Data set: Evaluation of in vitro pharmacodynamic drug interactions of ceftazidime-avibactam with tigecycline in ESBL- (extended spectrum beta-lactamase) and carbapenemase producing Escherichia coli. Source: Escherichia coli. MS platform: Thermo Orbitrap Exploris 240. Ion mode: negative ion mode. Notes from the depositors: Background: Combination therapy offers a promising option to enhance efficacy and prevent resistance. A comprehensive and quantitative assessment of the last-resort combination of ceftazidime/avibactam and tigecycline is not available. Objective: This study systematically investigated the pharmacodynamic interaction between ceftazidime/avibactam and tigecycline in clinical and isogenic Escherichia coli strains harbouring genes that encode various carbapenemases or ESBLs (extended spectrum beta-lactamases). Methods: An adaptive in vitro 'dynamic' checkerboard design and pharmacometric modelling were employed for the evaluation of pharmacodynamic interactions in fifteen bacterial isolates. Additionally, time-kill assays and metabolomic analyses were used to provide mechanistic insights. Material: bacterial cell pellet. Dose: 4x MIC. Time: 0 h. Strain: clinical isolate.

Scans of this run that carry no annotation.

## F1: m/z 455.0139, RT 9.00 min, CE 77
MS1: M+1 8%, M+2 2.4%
59.0139 (100), 127.0015 (91), 141.0172 (87)

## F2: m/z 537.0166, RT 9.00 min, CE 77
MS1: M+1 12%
59.0139 (65), 127.0014 (76), 141.0171 (100), 209.0055 (5), 223.0209 (4)

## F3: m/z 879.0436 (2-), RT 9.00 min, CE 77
223.0202 (75), 305.0232 (100), 387.0265 (31)

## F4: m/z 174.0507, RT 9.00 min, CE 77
59.0140 (9), 92.0476 (100)

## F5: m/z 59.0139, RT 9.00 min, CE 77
44.1260 (45), 59.0140 (100)

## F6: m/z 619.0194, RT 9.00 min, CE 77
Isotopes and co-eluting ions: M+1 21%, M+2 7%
127.0015 (63), 141.0171 (100), 209.0038 (8), 223.0199 (7)

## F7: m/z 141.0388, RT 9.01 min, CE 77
59.0139 (100)

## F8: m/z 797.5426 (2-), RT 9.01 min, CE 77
222.9921 (3), 223.0201 (94), 224.0217 (3), 305.0232 (100), 306.0260 (4), 387.0263 (20)

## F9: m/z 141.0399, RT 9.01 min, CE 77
59.0139 (100)

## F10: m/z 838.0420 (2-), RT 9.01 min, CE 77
183.7810 (80), 223.0194 (95), 250.0590 (85), 286.7028 (89), 298.5829 (84), 305.0250 (100), 433.2382 (77)

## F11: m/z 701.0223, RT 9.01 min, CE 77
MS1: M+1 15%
127.0014 (50), 141.0171 (100), 209.0040 (8), 223.0203 (10), 291.0072 (5), 305.0230 (4)

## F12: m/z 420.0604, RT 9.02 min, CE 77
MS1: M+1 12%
59.0139 (38), 78.8949 (3), 92.0476 (100), 141.0172 (29), 174.0507 (48), 185.9020 (4)

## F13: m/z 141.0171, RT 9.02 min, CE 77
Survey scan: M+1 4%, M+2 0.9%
59.0139 (100)

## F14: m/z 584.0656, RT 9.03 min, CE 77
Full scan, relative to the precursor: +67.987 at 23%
83.0124 (6), 92.0477 (93), 141.0173 (66), 141.1489 (6), 145.0047 (6), 146.0171 (7), 174.0509 (100), 176.0211 (7), 303.2533 (7), 338.9738 (7)

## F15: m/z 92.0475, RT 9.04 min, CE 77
46.5160 (2), 52.9108 (2), 57.7625 (2), 92.0477 (100)

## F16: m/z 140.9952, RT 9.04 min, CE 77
59.0139 (100)

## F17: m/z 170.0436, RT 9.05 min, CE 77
47.5811 (5), 59.0140 (9), 62.8620 (5), 63.1173 (5), 63.6173 (5), 88.0406 (100), 96.6568 (4), 133.7481 (4)

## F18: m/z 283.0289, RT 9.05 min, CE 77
59.0140 (100), 64.0616 (7), 89.0824 (8), 118.9699 (11), 157.0355 (11), 201.0253 (39)

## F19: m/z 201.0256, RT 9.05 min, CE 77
59.0139 (100), 116.0634 (3), 119.0175 (4), 119.0732 (3), 157.0357 (8), 201.0258 (5)

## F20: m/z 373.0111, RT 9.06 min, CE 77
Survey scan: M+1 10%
59.0139 (100), 127.0015 (82), 141.0171 (55)

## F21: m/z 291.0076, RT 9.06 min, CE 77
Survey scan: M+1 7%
59.0139 (100), 127.0015 (48), 141.0173 (23)

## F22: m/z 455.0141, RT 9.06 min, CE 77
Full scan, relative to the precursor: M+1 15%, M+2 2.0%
59.0139 (100), 127.0015 (83), 141.0171 (80)

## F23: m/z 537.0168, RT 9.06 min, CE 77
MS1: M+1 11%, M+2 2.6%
59.0139 (71), 127.0015 (76), 141.0171 (100), 209.0046 (5), 223.0208 (5)

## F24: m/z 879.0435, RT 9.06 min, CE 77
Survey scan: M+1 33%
141.0171 (100), 223.0204 (15), 305.0234 (16)

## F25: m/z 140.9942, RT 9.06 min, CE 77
59.0139 (100)

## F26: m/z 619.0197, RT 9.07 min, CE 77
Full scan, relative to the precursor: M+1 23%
127.0014 (66), 141.0172 (100), 209.0045 (8), 223.0200 (6)

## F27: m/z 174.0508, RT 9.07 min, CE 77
59.0140 (6), 92.0477 (100)

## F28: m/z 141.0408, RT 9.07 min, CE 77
59.0139 (100)

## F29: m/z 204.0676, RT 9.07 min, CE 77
76.0316 (68), 122.0646 (100)

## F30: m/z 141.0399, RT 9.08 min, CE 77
59.0139 (100)

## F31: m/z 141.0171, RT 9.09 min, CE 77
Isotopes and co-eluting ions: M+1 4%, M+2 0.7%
59.0140 (100)

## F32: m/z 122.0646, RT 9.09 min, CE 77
76.0316 (100), 122.0647 (21)

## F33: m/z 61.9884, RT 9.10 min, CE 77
45.9935 (8), 61.9885 (100)

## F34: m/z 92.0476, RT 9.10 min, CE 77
63.7696 (2), 92.0477 (100)

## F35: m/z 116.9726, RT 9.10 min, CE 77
59.0141 (100), 61.5352 (26), 85.3736 (26), 99.9265 (43)

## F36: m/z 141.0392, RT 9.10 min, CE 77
59.0139 (100)

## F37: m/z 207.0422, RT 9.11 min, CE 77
61.9885 (100), 76.0318 (6), 122.0644 (11)

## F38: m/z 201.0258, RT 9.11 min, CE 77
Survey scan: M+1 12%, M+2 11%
59.0140 (100), 157.0361 (6), 201.0253 (5)

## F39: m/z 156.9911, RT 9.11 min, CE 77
59.0140 (100), 78.0707 (6), 112.9231 (8)

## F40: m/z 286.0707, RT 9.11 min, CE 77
59.0140 (9), 76.0316 (24), 122.0645 (100), 144.8643 (6), 204.0686 (10)

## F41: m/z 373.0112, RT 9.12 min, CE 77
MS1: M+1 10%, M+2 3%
59.0139 (100), 127.0016 (89), 141.0171 (58)

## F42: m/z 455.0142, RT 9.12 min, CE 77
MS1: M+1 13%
57.9519 (3), 59.0140 (100), 127.0016 (88), 141.0173 (80), 209.0041 (4), 412.7248 (3)

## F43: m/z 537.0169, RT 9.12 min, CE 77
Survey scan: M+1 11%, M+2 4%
59.0140 (69), 127.0016 (74), 141.0172 (100), 209.0040 (5), 223.0195 (4)

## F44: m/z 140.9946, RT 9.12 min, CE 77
59.0139 (100)

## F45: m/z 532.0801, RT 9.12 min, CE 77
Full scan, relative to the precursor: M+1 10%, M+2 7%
59.0139 (17), 76.0317 (12), 122.0646 (100), 141.0181 (7), 204.0678 (44)

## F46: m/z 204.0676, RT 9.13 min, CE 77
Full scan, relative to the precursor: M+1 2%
76.0316 (55), 122.0646 (100)

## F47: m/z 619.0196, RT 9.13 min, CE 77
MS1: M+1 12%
127.0014 (60), 141.0172 (100), 168.9447 (4), 209.0063 (8), 223.0204 (9), 519.6146 (3)

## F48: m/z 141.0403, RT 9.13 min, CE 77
59.0139 (100)

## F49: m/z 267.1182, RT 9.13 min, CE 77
76.0315 (45), 122.0646 (100)

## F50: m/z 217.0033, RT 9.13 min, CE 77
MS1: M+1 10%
59.0139 (100), 64.5245 (4), 124.4758 (4), 174.9926 (32), 217.0041 (7)

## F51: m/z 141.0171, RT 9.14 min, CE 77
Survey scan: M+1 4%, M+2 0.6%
59.0139 (100)
